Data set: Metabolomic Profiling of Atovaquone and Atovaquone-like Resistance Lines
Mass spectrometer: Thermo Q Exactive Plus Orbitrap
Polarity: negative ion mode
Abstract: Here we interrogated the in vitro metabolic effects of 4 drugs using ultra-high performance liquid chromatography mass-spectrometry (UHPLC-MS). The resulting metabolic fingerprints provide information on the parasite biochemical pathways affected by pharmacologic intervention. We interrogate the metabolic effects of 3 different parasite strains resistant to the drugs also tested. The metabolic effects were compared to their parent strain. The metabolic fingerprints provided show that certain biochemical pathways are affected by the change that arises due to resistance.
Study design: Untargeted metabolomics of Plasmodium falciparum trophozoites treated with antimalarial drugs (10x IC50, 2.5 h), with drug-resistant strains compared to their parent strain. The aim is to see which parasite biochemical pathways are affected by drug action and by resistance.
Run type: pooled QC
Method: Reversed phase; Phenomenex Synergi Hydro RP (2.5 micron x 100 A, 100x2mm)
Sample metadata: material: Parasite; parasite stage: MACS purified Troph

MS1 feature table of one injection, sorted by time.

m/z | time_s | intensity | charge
313.079 | 1198 | 4.8e5 | 1
463.319 | 1198 | 2.0e5 | 1
938.935 | 1198 | 1.7e5 | 1
446.969 | 1199 | 1.6e5 | -
361.271 | 1200 | 5.1e5 | 1
401.258 | 1200 | 1.8e5 | 1
469.465 | 1200 | 1.6e5 | -
644.961 | 1200 | 7.6e5 | 1
479.386 | 1200 | 3.9e5 | 1
264.197 | 1200 | 3.7e5 | 1
365.281 | 1200 | 3.1e5 | 1
288.218 | 1200 | 2.9e5 | 1
320.200 | 1200 | 2.3e5 | 1
511.375 | 1200 | 1.9e5 | 1
332.224 | 1200 | 1.9e5 | 1
457.365 | 1200 | 1.8e5 | 1
301.250 | 1200 | 1.6e5 | -
263.165 | 1200 | 1.6e5 | -
592.434 | 1200 | 1.3e5 | 1
269.212 | 1200 | 1.0e5 | -
292.192 | 1201 | 3.7e5 | 1
433.346 | 1201 | 2.8e5 | 1
413.198 | 1201 | 2.3e5 | 1
451.318 | 1201 | 2.2e5 | 1
338.271 | 1201 | 1.7e5 | 1
656.559 | 1201 | 1.6e5 | 1
411.323 | 1201 | 1.5e5 | 1
294.208 | 1201 | 1.4e5 | -
489.213 | 1201 | 1.4e5 | 1
412.290 | 1201 | 1.3e5 | -
377.294 | 1201 | 1.2e5 | -
387.243 | 1201 | 1.2e5 | -
465.298 | 1201 | 1.2e5 | -
335.234 | 1201 | 1.1e5 | -
341.318 | 1201 | 1.0e5 | -
430.329 | 1201 | 1.0e5 | -
310.239 | 1201 | 3.7e5 | 1
296.223 | 1201 | 2.7e5 | 1
453.298 | 1201 | 2.3e5 | 1
329.281 | 1201 | 2.0e5 | -
393.277 | 1202 | 7.1e5 | 1
448.307 | 1202 | 2.5e5 | 1
281.224 | 1202 | 1.4e5 | -
484.376 | 1203 | 1.8e5 | 1
314.234 | 1203 | 1.6e5 | -
405.276 | 1203 | 1.2e5 | -
424.355 | 1203 | 1.1e5 | -
380.245 | 1203 | 9.8e4 | -
411.287 | 1204 | 4.8e5 | -
429.370 | 1204 | 1.8e5 | 1
484.412 | 1205 | 3.2e5 | 1
405.253 | 1205 | 1.3e5 | -
453.370 | 1205 | 9.8e4 | -
533.433 | 1205 | 4.7e5 | 1
415.354 | 1205 | 4.1e5 | 1
429.297 | 1205 | 2.5e5 | 1
302.190 | 1205 | 2.0e5 | 1
361.250 | 1205 | 1.8e5 | 1
493.365 | 1205 | 1.7e5 | 1
494.397 | 1205 | 1.5e5 | 1
638.549 | 1205 | 1.1e5 | 1
465.370 | 1205 | 1.1e5 | -
354.265 | 1206 | 5.7e5 | 1
399.323 | 1206 | 3.5e5 | 1
435.287 | 1206 | 3.2e5 | 1
475.225 | 1206 | 2.1e5 | -
309.255 | 1206 | 2.0e5 | 1
449.303 | 1206 | 1.6e5 | 1
459.203 | 1206 | 9.8e4 | -
344.264 | 1207 | 1.3e5 | -
413.104 | 1207 | 3.0e5 | 1
401.303 | 1208 | 5.7e5 | 1
371.292 | 1208 | 4.0e5 | 1
441.297 | 1208 | 2.0e5 | 1
580.434 | 1208 | 1.7e5 | 1
255.208 | 1208 | 1.5e5 | -
285.207 | 1208 | 1.3e5 | -
341.281 | 1208 | 1.2e5 | -
377.258 | 1208 | 1.1e5 | -
343.261 | 1208 | 7.0e5 | -
353.281 | 1208 | 6.2e5 | 1
389.258 | 1208 | 5.1e5 | 1
485.233 | 1208 | 3.5e5 | 1
381.276 | 1208 | 2.6e5 | 1
416.277 | 1208 | 1.9e5 | -
391.274 | 1210 | 5.4e5 | 1
487.248 | 1210 | 3.5e5 | 1
418.293 | 1210 | 2.5e5 | -
441.334 | 1210 | 1.6e5 | 1
376.232 | 1210 | 1.6e5 | -
988.931 | 1210 | 1.3e5 | -
305.176 | 1210 | 1.2e5 | -
582.449 | 1210 | 1.1e5 | 1
467.302 | 1210 | 1.0e5 | -
493.962 | 1210 | 6.8e5 | -
340.250 | 1210 | 3.2e5 | 1
438.359 | 1210 | 2.8e5 | 1
407.281 | 1210 | 2.6e5 | 1
444.308 | 1210 | 1.8e5 | -
494.464 | 1210 | 1.3e5 | -
471.967 | 1210 | 1.2e5 | -
619.437 | 1210 | 1.0e5 | -
457.402 | 1211 | 2.0e5 | -
443.386 | 1211 | 1.9e5 | 1
342.229 | 1212 | 6.9e5 | 1
375.266 | 1212 | 4.5e5 | 1
288.218 | 1212 | 3.4e5 | 1
371.256 | 1212 | 2.5e5 | 1
408.276 | 1212 | 1.4e5 | 1
561.447 | 1212 | 9.8e4 | 1
399.287 | 1212 | 6.1e5 | 1
466.365 | 1212 | 1.5e5 | 1
262.181 | 1212 | 1.1e5 | -
339.266 | 1214 | 2.3e5 | 1
437.339 | 1214 | 3.2e5 | 1
297.153 | 1214 | 2.1e5 | 1
335.211 | 1215 | 1.2e5 | -
408.259 | 1215 | 1.4e5 | -
465.334 | 1217 | 1.7e5 | 1
403.307 | 1218 | 2.0e5 | -
405.314 | 1218 | 1.6e5 | 1
332.224 | 1218 | 1.2e5 | 1
397.308 | 1218 | 2.3e5 | 1
298.239 | 1218 | 1.2e5 | 1
423.287 | 1218 | 1.2e5 | 1
269.212 | 1220 | 4.3e5 | 1
283.264 | 1220 | 3.6e5 | 1
340.213 | 1220 | 3.2e5 | 1
280.192 | 1220 | 2.5e5 | 1
254.249 | 1220 | 2.5e5 | 1
463.301 | 1220 | 1.6e5 | 1
433.308 | 1220 | 1.1e5 | -
359.256 | 1220 | 4.1e5 | 1
445.354 | 1220 | 2.2e5 | -
419.292 | 1220 | 2.1e5 | 1
518.960 | 1221 | 2.5e5 | -
481.402 | 1221 | 2.1e5 | 1
447.323 | 1221 | 1.6e5 | 1
373.271 | 1222 | 1.2e5 | 1
355.297 | 1224 | 6.4e5 | 1
477.334 | 1224 | 1.6e5 | 1
760.515 | 1224 | 1.0e5 | -
346.260 | 1224 | 6.7e5 | 1
415.355 | 1226 | 5.2e5 | 1
401.258 | 1226 | 2.2e5 | 1
389.282 | 1226 | 1.4e5 | 1
414.335 | 1226 | 1.0e5 | 1
309.175 | 1226 | 5.0e5 | 1
421.308 | 1227 | 2.1e5 | 1
427.282 | 1228 | 3.2e5 | 1
328.250 | 1228 | 2.6e5 | 1
271.228 | 1229 | 3.8e5 | 1
413.339 | 1229 | 1.8e5 | 1
325.287 | 1230 | 5.0e5 | 1
391.274 | 1230 | 4.0e5 | 1
361.263 | 1230 | 2.4e5 | 1
676.164 | 1230 | 2.1e5 | 1
279.164 | 1230 | 1.8e5 | 1
498.428 | 1230 | 1.6e5 | -
418.293 | 1230 | 1.4e5 | -
412.271 | 1230 | 1.3e5 | 1
487.249 | 1230 | 1.3e5 | 1
386.292 | 1230 | 3.9e5 | 1
443.350 | 1230 | 1.0e5 | 1
438.359 | 1231 | 5.3e5 | 1
471.381 | 1232 | 2.9e5 | 1
311.169 | 1233 | 5.0e5 | 1
441.334 | 1234 | 2.8e5 | 1
473.396 | 1234 | 1.8e5 | 1
337.287 | 1234 | 1.1e5 | 1
353.201 | 1235 | 2.9e5 | 1
361.271 | 1235 | 1.1e5 | 1
365.282 | 1236 | 3.4e5 | 1
451.355 | 1236 | 2.1e5 | 1
467.350 | 1236 | 1.9e5 | 1
411.324 | 1236 | 1.3e5 | 1
466.366 | 1236 | 1.2e5 | 1
449.303 | 1237 | 4.1e5 | 1
399.323 | 1237 | 3.6e5 | 1
293.187 | 1237 | 2.3e5 | 1
345.276 | 1238 | 3.7e5 | 1
258.208 | 1238 | 2.9e5 | 1
457.402 | 1238 | 1.2e5 | 1
399.360 | 1238 | 3.1e5 | 1
433.309 | 1239 | 4.8e5 | 1
413.376 | 1239 | 4.2e5 | 1
476.320 | 1239 | 4.1e5 | -
481.402 | 1239 | 2.7e5 | 1
453.296 | 1239 | 1.2e5 | 1
407.269 | 1239 | 1.0e5 | -
432.314 | 1239 | 1.0e5 | -
334.239 | 1240 | 2.1e5 | 1
359.256 | 1240 | 2.0e5 | 1
397.227 | 1240 | 1.5e5 | 1
475.263 | 1240 | 1.3e5 | 1
455.386 | 1242 | 7.2e5 | 1
428.314 | 1242 | 4.3e5 | 1
407.329 | 1242 | 1.3e5 | 1
389.252 | 1242 | 1.1e5 | -
390.249 | 1243 | 2.1e5 | 1
